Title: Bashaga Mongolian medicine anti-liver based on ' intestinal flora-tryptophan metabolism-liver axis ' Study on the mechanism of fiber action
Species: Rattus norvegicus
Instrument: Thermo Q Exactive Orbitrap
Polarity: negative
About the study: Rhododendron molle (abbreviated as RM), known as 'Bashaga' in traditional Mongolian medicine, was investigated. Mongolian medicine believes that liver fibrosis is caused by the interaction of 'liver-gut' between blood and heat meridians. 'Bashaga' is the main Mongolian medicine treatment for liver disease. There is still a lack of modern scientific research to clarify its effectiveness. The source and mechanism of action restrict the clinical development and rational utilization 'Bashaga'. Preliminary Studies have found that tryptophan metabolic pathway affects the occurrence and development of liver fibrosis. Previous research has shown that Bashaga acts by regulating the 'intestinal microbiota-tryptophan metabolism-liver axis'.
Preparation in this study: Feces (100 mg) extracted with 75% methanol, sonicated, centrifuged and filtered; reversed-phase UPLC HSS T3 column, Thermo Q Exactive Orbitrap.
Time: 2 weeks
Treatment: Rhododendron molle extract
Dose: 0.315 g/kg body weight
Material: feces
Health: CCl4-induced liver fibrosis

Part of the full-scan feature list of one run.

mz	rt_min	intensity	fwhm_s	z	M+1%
431.3162	8.91	5.6e5	11	1	29
471.3476	8.91	3.1e5	11	1	38
460.3516	8.91	1.5e5	13	-	-
387.2539	8.91	1.3e5	11	-	-
343.2310	8.91	1.2e5	13	-	-
667.4207	8.91	8.5e4	22	-	-
407.2803	8.91	7.1e4	15	-	-
469.3316	8.91	6.7e4	17	-	-
535.2729	8.91	5.3e4	37	-	-
491.3209	8.91	4.7e4	20	-	-
622.4395	8.91	3.4e4	61	-	-
171.9458	8.91	3.0e4	28	-	-
433.2956	8.95	5.5e5	9	1	33
339.2537	8.95	3.7e5	11	1	25
398.3273	8.95	2.1e5	9	-	-
480.3094	8.95	1.7e5	9	-	-
450.2986	8.95	1.4e5	9	-	-
554.3180	8.95	1.3e5	13	-	-
146.9223	8.95	1.3e5	94	-	-
343.2484	8.95	7.6e4	11	-	-
616.1942	8.95	5.8e4	11	-	-
267.9278	8.95	5.1e4	30	-	-
490.3613	8.95	3.9e4	17	-	-
332.2344	8.95	3.8e4	26	-	-
328.9037	8.95	3.2e4	11	-	-
328.0981	8.99	5.7e5	9	-	-
739.4111	8.99	5.1e5	9	1	33
318.0693	8.99	2.7e5	9	-	-
455.2414	8.99	1.0e5	15	-	-
500.2667	8.99	6.1e4	11	-	-
653.4054	8.99	5.4e4	15	-	-
429.2312	8.99	4.7e4	9	-	-
119.9062	8.99	3.7e4	57	-	-
295.9222	8.99	3.7e4	39	-	-
235.8434	8.99	3.3e4	52	-	-
404.2802	9.02	6.0e5	9	1	26
257.2119	9.02	5.0e5	9	1	14
563.3427	9.02	3.7e5	9	1	29
497.2927	9.02	9.1e4	24	-	-
456.0692	9.02	7.6e4	6	-	-
552.2677	9.02	5.9e4	9	-	-
323.2589	9.02	5.9e4	17	-	-
394.8902	9.02	5.4e4	35	-	-
475.3790	9.02	4.4e4	19	-	-
431.2799	9.02	4.4e4	24	-	-
411.8805	9.02	4.2e4	89	-	-
435.3110	9.02	3.1e4	35	-	-
343.8932	9.02	3.0e4	44	-	-
463.3791	9.06	5.4e5	20	1	32
430.2992	9.06	2.0e5	6	-	-
153.8674	9.06	1.8e5	106	-	-
412.3427	9.06	1.4e5	9	-	-
234.8193	9.06	1.3e5	50	-	-
395.1526	9.06	1.2e5	11	-	-
447.3477	9.06	1.1e5	9	-	-
424.1552	9.06	8.3e4	13	-	-
621.4363	9.06	7.6e4	96	-	-
410.2520	9.06	6.5e4	13	-	-
588.2438	9.06	6.3e4	11	-	-
509.3280	9.06	4.6e4	33	-	-
161.8487	9.06	4.2e4	9	-	-
495.3687	9.06	4.2e4	30	-	-
577.4098	9.06	3.5e4	13	-	-
507.3166	9.09	3.4e5	9	-	-
271.2277	9.09	3.0e5	13	-	-
353.2152	9.09	2.3e5	11	1	20
347.2587	9.09	1.8e5	9	-	-
526.3735	9.09	8.8e4	24	-	-
177.8438	9.09	6.7e4	17	-	-
121.0282	9.13	4.4e5	91	1	9
494.1894	9.13	4.1e5	6	-	-
538.1284	9.13	3.8e5	6	1	21
536.1315	9.13	3.7e5	9	-	-
476.2777	9.13	3.0e5	15	1	29
601.4101	9.13	2.4e5	9	-	-
504.2184	9.13	2.3e5	9	1	36
298.2386	9.13	2.1e5	11	-	-
523.2204	9.13	1.8e5	6	-	-
589.2086	9.13	1.5e5	6	-	-
499.2676	9.13	1.0e5	13	-	-
511.3066	9.13	8.3e4	35	-	-
379.2309	9.13	8.0e4	15	-	-
641.4096	9.13	7.5e4	11	-	-
509.3837	9.13	7.1e4	15	-	-
377.2152	9.13	6.6e4	22	-	-
529.3515	9.13	5.1e4	22	-	-
639.4940	9.13	4.3e4	65	-	-
437.3632	9.13	4.0e4	39	-	-
271.9787	9.13	3.1e4	30	-	-
451.3274	9.17	3.4e5	6	1	27
545.3320	9.17	2.2e5	9	-	-
515.0594	9.17	1.4e5	13	-	-
519.0535	9.17	8.9e4	15	-	-
435.3484	9.17	8.2e4	13	-	-
509.2912	9.17	7.0e4	13	-	-
537.2892	9.17	6.1e4	17	-	-
525.3193	9.20	2.3e5	9	-	-
337.1995	9.20	2.3e5	6	-	-
295.2275	9.20	2.2e5	19	1	25
517.0564	9.20	1.9e5	15	-	-
